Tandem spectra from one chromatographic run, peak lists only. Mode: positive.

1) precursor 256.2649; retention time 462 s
116.102  3
144.139  2
153.803  3
157.099  3
159.117  3
214.137  3
218.115  3
233.949  3
248.145  4
256.264  100

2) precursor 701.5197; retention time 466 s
133.111  1
225.265  1
319.222  1
337.226  1
369.297  3
655.453  1
670.807  1
675.997  1
698.360  1
701.518  100

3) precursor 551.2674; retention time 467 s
460.232  11
461.236  6
462.247  5
463.213  8
479.243  4
505.255  4
522.231  4
533.253  21
534.258  8
551.264  100

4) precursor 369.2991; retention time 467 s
139.859  4
147.120  5
148.994  5
169.125  4
191.145  4
216.124  4
292.189  4
299.711  5
367.221  6
369.299  100

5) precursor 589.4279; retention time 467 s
192.151  7
393.352  13
409.348  9
466.035  7
538.489  8
570.336  14
571.351  8
586.447  13
587.380  10
589.433  100

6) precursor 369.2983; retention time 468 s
183.147  3
219.175  3
299.201  4
326.207  3
353.259  4
358.220  3
365.265  4
366.276  3
367.226  22
369.298  100

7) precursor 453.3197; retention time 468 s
123.082  10
201.074  11
218.845  11
250.187  13
271.105  10
343.216  10
352.678  10
369.246  15
375.196  10
453.318  100

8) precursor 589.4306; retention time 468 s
109.104  9
226.950  8
241.098  8
285.173  9
369.299  8
411.363  19
454.800  9
478.341  9
570.343  11
589.431  100

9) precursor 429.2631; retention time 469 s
226.951  15
345.243  33
346.244  18
367.230  11
409.305  9
411.363  10
427.160  14
427.248  11
427.371  12
429.263  100

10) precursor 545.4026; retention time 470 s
181.117  8
249.149  8
253.189  10
299.146  8
416.113  8
420.803  8
457.303  8
542.333  10
543.281  13
545.401  100

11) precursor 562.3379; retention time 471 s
176.067  15
210.082  8
255.119  16
256.124  9
350.153  6
352.175  33
353.176  11
500.815  6
559.379  6
562.335  100

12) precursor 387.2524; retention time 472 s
217.121  44
218.126  24
258.159  73
259.163  14
275.162  12
287.162  14
299.163  100
300.164  26
369.240  18
387.251  94

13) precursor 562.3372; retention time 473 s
176.068  10
255.118  24
308.139  17
309.147  21
311.187  9
327.163  12
352.173  56
541.404  10
559.388  14
562.334  100

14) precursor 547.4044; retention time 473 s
293.179  84
294.184  21
311.190  100
312.193  19
315.179  9
329.194  16
363.255  11
461.227  8
545.400  20
547.401  36

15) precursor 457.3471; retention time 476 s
109.106  8
151.110  7
166.054  7
190.093  8
243.204  8
309.172  9
373.233  8
387.300  8
394.287  8
457.347  100

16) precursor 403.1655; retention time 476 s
113.093  7
127.112  15
253.217  8
293.210  27
299.259  12
311.190  7
321.239  100
322.243  26
323.248  8
403.168  10

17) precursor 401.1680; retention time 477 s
253.219  7
293.209  20
299.258  23
321.240  100
322.242  15
381.312  8
399.166  9
399.212  7
399.294  6
401.169  9

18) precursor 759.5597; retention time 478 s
44.988  7
95.087  6
315.065  6
371.259  6
411.250  16
429.164  7
487.336  7
549.377  7
598.954  6
759.557  100

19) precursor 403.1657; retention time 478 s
271.228  4
293.209  12
294.216  5
299.258  10
301.252  4
305.254  4
321.240  100
322.244  18
401.337  5
403.166  8

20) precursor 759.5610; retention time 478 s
218.127  12
235.125  9
282.136  8
371.251  17
395.279  10
399.210  13
399.276  9
424.771  9
741.423  11
759.555  100

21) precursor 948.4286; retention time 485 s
165.022  10
179.143  9
235.159  10
339.070  12
424.887  10
585.423  9
610.247  10
689.730  11
946.403  22
948.418  100

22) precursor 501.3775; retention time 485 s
140.049  9
226.951  15
294.240  14
346.244  9
446.292  13
484.318  9
498.337  16
499.304  17
499.341  17
501.375  100

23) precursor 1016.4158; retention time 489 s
321.237  6
561.137  6
611.178  5
926.382  9
927.382  7
948.422  100
949.430  71
950.421  32
951.422  17
1016.408  9

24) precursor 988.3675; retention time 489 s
446.284  7
506.308  100
507.312  41
508.313  4
713.218  5
715.221  4
926.372  8
971.355  4
972.355  5
988.363  46

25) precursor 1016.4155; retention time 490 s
611.172  6
926.372  7
927.389  6
928.368  5
930.428  7
948.425  100
949.428  52
950.422  23
951.420  8
1016.405  7

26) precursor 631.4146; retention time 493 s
215.189  6
240.197  7
251.051  7
319.199  7
325.205  9
326.219  9
345.255  7
628.398  10
629.439  11
631.417  100

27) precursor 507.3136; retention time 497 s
167.077  21
320.094  20
346.245  23
446.290  63
447.291  30
448.293  34
483.841  18
504.263  17
505.303  20
507.315  100

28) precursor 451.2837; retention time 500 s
273.027  9
337.320  8
349.266  13
357.658  9
371.254  41
389.284  19
413.186  31
431.353  10
449.404  12
451.281  100

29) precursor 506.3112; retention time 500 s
110.989  6
339.157  7
446.287  19
472.375  8
474.297  6
492.401  6
503.352  9
503.405  8
504.322  16
506.310  100

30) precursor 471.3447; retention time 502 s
145.063  7
172.886  7
201.149  7
217.111  8
309.214  7
332.121  7
365.313  7
393.106  8
403.732  7
471.343  100

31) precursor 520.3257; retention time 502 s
160.125  12
197.079  8
215.154  9
292.188  11
433.305  8
453.358  9
459.130  8
481.345  10
518.308  11
520.323  100

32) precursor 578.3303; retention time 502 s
322.244  11
357.234  9
367.133  10
390.809  11
405.253  9
427.302  10
518.307  41
519.310  12
564.419  9
578.332  100

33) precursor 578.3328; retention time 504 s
142.054  13
235.129  10
293.156  8
346.237  8
418.261  17
490.270  8
518.308  62
519.312  27
575.412  10
578.331  100

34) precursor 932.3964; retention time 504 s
154.127  13
226.974  12
365.266  13
631.432  15
884.356  12
928.444  23
929.449  38
929.572  15
930.435  18
932.395  100

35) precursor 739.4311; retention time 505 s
193.118  17
235.133  20
347.259  28
397.268  18
574.488  20
575.478  17
703.454  44
735.509  28
736.534  16
739.431  100

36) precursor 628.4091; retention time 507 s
113.083  8
235.123  13
282.688  10
286.310  23
288.917  12
467.823  8
585.216  8
625.290  9
626.419  12
628.409  100

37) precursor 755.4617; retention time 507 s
177.124  11
194.127  5
273.027  13
347.257  5
365.266  100
366.269  17
369.236  5
413.186  31
413.264  6
414.188  15

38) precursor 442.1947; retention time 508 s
95.085  16
121.104  27
175.976  15
193.072  23
255.213  16
362.269  100
363.270  22
365.265  71
366.270  18
442.193  95

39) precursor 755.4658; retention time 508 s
110.036  4
235.131  11
273.030  14
365.266  100
366.270  28
367.270  6
413.185  26
413.265  6
414.187  6
414.263  7

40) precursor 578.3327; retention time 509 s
255.120  2
309.131  1
352.171  4
353.176  2
418.259  2
518.308  17
519.311  6
520.310  2
576.351  24
578.331  100

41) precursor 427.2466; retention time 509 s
221.236  10
258.163  12
285.095  17
316.125  9
347.256  12
387.264  12
387.295  10
410.229  12
425.286  23
427.242  100

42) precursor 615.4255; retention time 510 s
139.109  7
242.106  8
310.321  7
365.286  10
398.355  7
414.725  8
435.228  9
611.309  7
613.394  12
615.424  100

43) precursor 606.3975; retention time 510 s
251.059  8
263.130  12
429.361  7
544.320  8
591.278  9
603.403  10
603.460  7
603.919  15
604.411  10
606.394  100

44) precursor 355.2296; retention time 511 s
113.083  6
153.103  6
181.162  6
274.186  6
282.184  11
282.692  11
289.199  7
291.183  6
316.235  6
355.228  100

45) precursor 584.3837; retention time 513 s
185.083  7
186.111  8
193.118  7
276.157  8
339.308  7
483.544  9
552.325  7
574.874  7
581.358  14
584.382  100

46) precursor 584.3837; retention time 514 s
234.096  8
245.179  8
270.100  9
414.771  9
419.698  9
487.235  8
520.322  9
522.406  8
542.125  8
584.380  100

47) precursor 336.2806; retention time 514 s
178.124  9
187.133  8
204.082  8
205.121  9
281.226  8
293.197  14
299.221  8
318.312  8
334.312  9
336.280  100

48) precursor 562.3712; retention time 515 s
194.880  4
201.910  4
345.198  4
386.215  4
402.756  4
425.305  4
559.375  6
560.380  5
560.793  4
562.366  100

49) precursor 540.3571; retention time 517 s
326.196  5
409.711  5
417.242  5
509.234  5
529.365  5
529.850  9
529.862  5
537.869  7
538.342  5
540.354  100

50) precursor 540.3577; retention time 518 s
279.319  5
344.751  5
417.227  4
509.999  3
529.363  5
537.310  8
537.871  7
538.299  4
538.379  6
540.358  100

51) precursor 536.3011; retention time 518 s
144.082  45
206.048  43
236.091  47
397.165  42
398.733  42
417.229  42
462.702  48
518.376  43
518.855  43
536.307  100

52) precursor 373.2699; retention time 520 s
109.064  7
191.093  9
213.185  9
245.067  7
279.242  8
295.190  8
331.277  7
371.162  11
371.252  13
373.271  100

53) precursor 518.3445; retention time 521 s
460.300  3
498.331  3
507.355  5
507.853  3
515.290  3
515.392  18
515.868  6
516.349  7
516.392  5
518.342  100

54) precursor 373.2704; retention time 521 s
163.113  4
181.095  4
194.777  4
198.150  5
242.171  4
305.971  4
344.256  4
371.169  6
371.255  13
373.268  100

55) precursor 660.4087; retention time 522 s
198.231  10
223.202  12
255.089  10
293.285  14
311.295  20
312.298  19
319.196  10
365.264  11
658.367  13
660.404  100

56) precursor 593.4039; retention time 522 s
130.021  10
139.121  11
163.156  10
420.272  14
421.273  11
448.337  12
590.370  25
591.220  13
591.368  20
593.402  100

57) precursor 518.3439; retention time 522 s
210.115  5
225.138  6
348.671  5
379.703  5
460.298  7
507.345  9
515.391  18
515.852  7
516.379  10
518.341  100

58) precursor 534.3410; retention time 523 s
138.055  3
151.070  3
209.127  5
223.027  3
292.186  15
392.233  3
406.257  8
407.256  4
414.891  3
534.338  100

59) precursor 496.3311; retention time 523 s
232.120  5
320.189  5
337.269  5
373.212  8
446.707  5
483.210  5
485.329  5
485.405  5
494.565  33
496.327  100

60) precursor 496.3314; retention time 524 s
232.129  6
239.035  5
431.285  5
453.293  6
455.349  5
457.333  6
485.335  8
485.846  7
494.565  32
496.327  100

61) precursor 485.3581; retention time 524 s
123.117  10
159.117  7
403.448  7
424.306  8
445.321  8
451.368  7
467.818  7
482.808  7
483.421  7
485.360  100

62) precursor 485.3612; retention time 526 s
144.077  6
206.106  6
287.162  7
333.217  6
369.302  6
466.335  7
482.526  7
483.348  12
483.537  6
485.357  100

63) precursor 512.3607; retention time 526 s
221.228  18
224.199  16
239.236  100
240.240  16
252.197  34
257.247  98
258.249  20
358.223  16
366.267  14
512.359  68

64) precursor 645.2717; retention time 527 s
301.210  10
387.248  5
537.225  31
538.227  14
555.237  5
572.240  3
581.213  8
601.278  4
627.261  5
645.269  100

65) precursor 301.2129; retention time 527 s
221.230  5
222.234  5
239.238  5
240.242  12
257.247  26
258.251  62
259.249  8
275.255  9
276.260  9
301.210  100

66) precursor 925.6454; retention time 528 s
445.373  13
559.206  15
579.441  13
603.195  30
667.251  100
668.254  27
669.253  25
922.012  36
923.023  20
925.643  97

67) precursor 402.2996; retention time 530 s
162.970  10
167.144  8
230.109  8
230.770  7
251.045  19
302.213  12
382.319  9
399.260  7
399.361  9
402.300  100

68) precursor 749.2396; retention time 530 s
347.252  12
657.191  23
658.184  19
674.202  13
683.187  22
684.185  12
685.175  19
731.240  11
747.237  60
749.238  100

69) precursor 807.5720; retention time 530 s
365.268  12
415.284  11
425.174  9
534.337  11
551.435  14
553.247  9
661.512  15
662.513  13
805.509  12
807.570  100

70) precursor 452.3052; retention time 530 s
178.172  9
302.203  10
306.745  10
329.187  9
373.272  15
394.750  9
413.187  10
449.206  13
450.322  16
452.302  100

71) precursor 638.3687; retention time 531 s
176.069  7
263.121  4
308.145  4
331.155  20
350.250  4
404.189  4
427.225  4
428.204  26
429.209  12
638.367  100

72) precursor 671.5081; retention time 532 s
226.959  7
333.251  7
347.259  9
363.175  8
411.229  8
568.264  10
651.295  7
668.307  9
669.293  7
671.505  100

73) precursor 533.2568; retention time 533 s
220.937  5
461.269  6
474.238  7
493.322  7
494.336  9
505.259  7
507.276  10
515.246  25
516.238  10
533.255  100

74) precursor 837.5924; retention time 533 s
226.948  6
415.127  4
488.453  4
492.327  4
568.376  9
625.399  4
659.888  4
834.454  4
835.547  30
837.589  100

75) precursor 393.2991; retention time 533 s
219.095  8
251.053  9
261.155  9
275.196  39
276.201  16
335.295  11
354.184  16
376.836  7
391.290  10
393.295  100

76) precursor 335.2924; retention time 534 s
107.086  8
127.115  8
171.113  9
251.198  8
257.242  22
294.235  11
296.093  9
333.172  9
333.277  47
335.289  100

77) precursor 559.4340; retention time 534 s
233.070  5
237.140  6
288.918  7
347.283  5
426.360  5
510.268  5
535.182  5
557.253  27
557.358  11
559.430  100

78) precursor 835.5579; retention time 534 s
151.127  7
325.172  6
362.185  6
385.152  6
393.374  6
493.346  6
568.374  21
569.377  7
579.215  7
835.553  100

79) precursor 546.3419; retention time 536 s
246.124  6
251.119  6
290.172  18
291.181  9
345.224  6
404.240  14
504.263  6
505.264  8
526.242  6
546.338  100

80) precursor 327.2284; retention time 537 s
141.128  12
149.096  11
183.138  14
248.240  8
265.252  10
266.255  11
279.224  10
284.291  27
325.330  28
327.228  100

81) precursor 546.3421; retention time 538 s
152.070  14
152.107  11
153.128  19
290.173  16
338.150  11
405.225  11
499.434  15
543.445  16
544.419  19
546.341  100

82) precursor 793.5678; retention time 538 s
204.116  8
222.128  9
285.216  8
457.243  8
493.439  9
533.232  8
549.297  8
790.443  9
791.484  14
793.563  100

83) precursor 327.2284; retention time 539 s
97.066  14
108.089  15
149.136  21
153.130  15
167.141  15
261.212  13
265.248  19
266.250  16
325.326  14
327.228  100

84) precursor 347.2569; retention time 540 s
202.031  5
214.894  6
225.062  5
305.244  7
325.198  5
328.338  5
329.257  6
331.251  5
345.242  11
347.256  100

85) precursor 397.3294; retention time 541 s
93.071  3
283.267  3
305.265  3
321.239  4
325.105  3
327.224  9
342.118  3
362.193  3
383.444  3
397.328  100

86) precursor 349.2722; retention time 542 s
142.122  7
149.020  7
207.173  10
208.182  8
211.040  7
235.202  7
273.199  8
333.116  7
347.256  96
349.270  100

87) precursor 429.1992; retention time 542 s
184.083  5
189.123  6
226.953  7
321.234  5
349.272  100
350.275  19
353.303  21
367.220  7
427.239  6
427.314  7

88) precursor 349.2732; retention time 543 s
98.977  2
160.133  2
207.148  2
285.122  2
303.214  2
305.249  7
306.255  3
347.178  3
347.256  36
349.271  100

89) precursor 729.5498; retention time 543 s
149.110  6
287.982  6
308.231  6
354.189  6
367.224  7
429.246  6
437.182  6
610.488  6
727.467  9
729.547  100

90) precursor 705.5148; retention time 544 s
226.953  7
321.209  5
349.263  6
699.860  5
701.490  5
703.273  5
703.359  5
703.420  5
703.487  5
705.516  100

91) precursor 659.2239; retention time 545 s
243.179  15
306.181  15
306.292  14
350.284  16
509.251  16
527.344  15
534.265  20
535.266  16
537.247  21
659.224  100

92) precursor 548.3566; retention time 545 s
159.087  5
292.189  18
314.810  5
406.254  19
407.256  8
428.756  5
545.390  7
546.329  5
546.415  4
548.356  100

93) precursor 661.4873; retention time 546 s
263.127  5
327.232  5
349.272  10
480.214  5
522.333  5
616.472  5
643.514  6
659.226  6
659.411  6
661.484  100

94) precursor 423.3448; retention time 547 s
117.068  11
208.093  12
291.713  10
323.206  11
337.182  11
339.225  13
340.313  11
349.293  10
357.154  17
423.343  100

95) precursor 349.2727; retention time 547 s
91.053  4
106.008  4
142.125  4
292.709  4
303.214  3
305.255  4
306.277  6
307.280  6
347.259  21
349.270  100

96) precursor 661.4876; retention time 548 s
254.143  11
411.284  13
465.840  12
473.366  11
487.257  11
495.258  11
634.699  13
659.230  23
659.410  13
661.485  100

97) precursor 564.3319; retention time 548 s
179.087  5
219.909  5
240.093  5
371.248  6
476.254  7
488.210  5
492.224  5
521.261  6
537.252  8
564.329  100

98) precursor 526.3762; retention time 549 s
116.071  3
224.201  22
225.202  4
252.197  59
253.199  14
366.264  19
367.265  6
372.239  25
373.242  6
526.374  100

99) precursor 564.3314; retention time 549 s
123.118  4
150.038  5
226.949  6
264.271  7
359.207  5
389.170  5
558.558  5
561.443  5
562.311  6
564.329  100

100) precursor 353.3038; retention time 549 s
131.086  7
216.045  7
241.077  7
249.074  6
254.137  8
313.294  12
321.751  7
327.211  7
331.360  7
353.301  100

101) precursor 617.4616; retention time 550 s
173.116  3
292.145  3
292.183  10
397.212  3
406.254  4
407.257  4
548.355  100
549.358  42
550.359  11
617.457  37

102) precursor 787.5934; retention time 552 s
210.061  1
247.133  1
261.127  1
411.300  1
427.178  1
461.170  1
534.285  2
548.360  1
785.432  1
787.590  100

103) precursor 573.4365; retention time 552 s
205.189  4
256.267  4
295.111  6
307.201  4
526.368  6
527.375  6
555.349  4
571.295  5
571.421  6
573.430  100

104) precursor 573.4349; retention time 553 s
147.013  4
335.332  5
396.864  4
405.718  5
476.333  4
482.267  5
486.033  4
493.834  5
563.035  5
573.435  100

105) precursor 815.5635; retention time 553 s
263.121  9
277.161  9
291.187  9
319.190  9
362.921  9
448.444  9
453.329  9
494.856  9
813.544  19
815.561  100

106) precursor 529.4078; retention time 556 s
252.195  7
263.127  6
372.246  7
382.300  6
422.839  6
526.344  11
526.387  8
527.381  8
527.458  7
529.407  100

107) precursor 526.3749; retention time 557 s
171.082  25
224.199  33
401.723  23
447.235  26
507.411  29
523.321  39
523.601  34
523.997  38
524.331  100
526.381  44

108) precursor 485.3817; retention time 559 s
221.133  7
237.116  8
304.032  7
317.202  7
383.238  7
443.312  8
449.789  7
464.347  9
482.531  13
485.379  100

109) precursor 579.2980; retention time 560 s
173.132  11
256.267  11
435.214  11
447.212  14
533.253  27
534.239  14
550.250  14
551.297  24
577.388  17
579.295  100

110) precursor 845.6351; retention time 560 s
226.953  1
311.960  1
313.273  1
345.140  1
398.904  1
494.568  1
666.345  1
843.422  1
843.470  1
845.632  100

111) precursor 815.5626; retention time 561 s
191.071  7
225.881  7
259.136  9
338.956  8
385.168  7
395.885  7
637.295  7
751.575  8
813.595  10
815.560  100

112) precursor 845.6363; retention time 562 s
218.095  1
226.949  1
230.081  1
485.355  1
524.414  1
828.430  1
842.644  1
843.448  1
843.713  1
845.633  100

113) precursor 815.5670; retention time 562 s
123.084  6
324.155  5
362.697  6
398.658  6
511.304  6
569.518  5
716.148  5
734.585  5
813.536  9
815.563  100

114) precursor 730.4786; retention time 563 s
179.122  7
231.115  7
246.115  8
267.256  7
303.810  7
451.267  7
467.328  8
724.662  8
728.438  8
730.477  100

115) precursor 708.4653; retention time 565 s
188.098  5
226.954  5
254.140  4
431.105  4
476.328  4
698.806  4
705.250  6
705.980  11
706.488  13
708.465  100

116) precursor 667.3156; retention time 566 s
178.063  10
221.140  11
309.104  10
503.238  9
504.243  11
521.261  10
565.246  37
566.240  26
665.594  28
667.309  100

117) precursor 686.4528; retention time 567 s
158.966  10
169.068  12
174.144  12
401.212  10
465.085  10
683.186  15
683.436  23
684.421  12
684.487  14
686.447  100

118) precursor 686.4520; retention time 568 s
177.108  5
226.955  5
227.952  4
666.456  5
675.466  7
682.595  5
683.423  8
683.973  11
684.473  11
686.450  100

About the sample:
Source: Cyanobacteria
Mass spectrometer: maXis
Study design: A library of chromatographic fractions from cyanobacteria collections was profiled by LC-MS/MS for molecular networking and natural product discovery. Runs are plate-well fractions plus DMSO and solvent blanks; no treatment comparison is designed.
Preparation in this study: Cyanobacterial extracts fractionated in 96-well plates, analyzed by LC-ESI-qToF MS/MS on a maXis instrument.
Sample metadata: method: LC-ESI-qToF MS/MS, maXis
Study: Cyanobacteria
Repository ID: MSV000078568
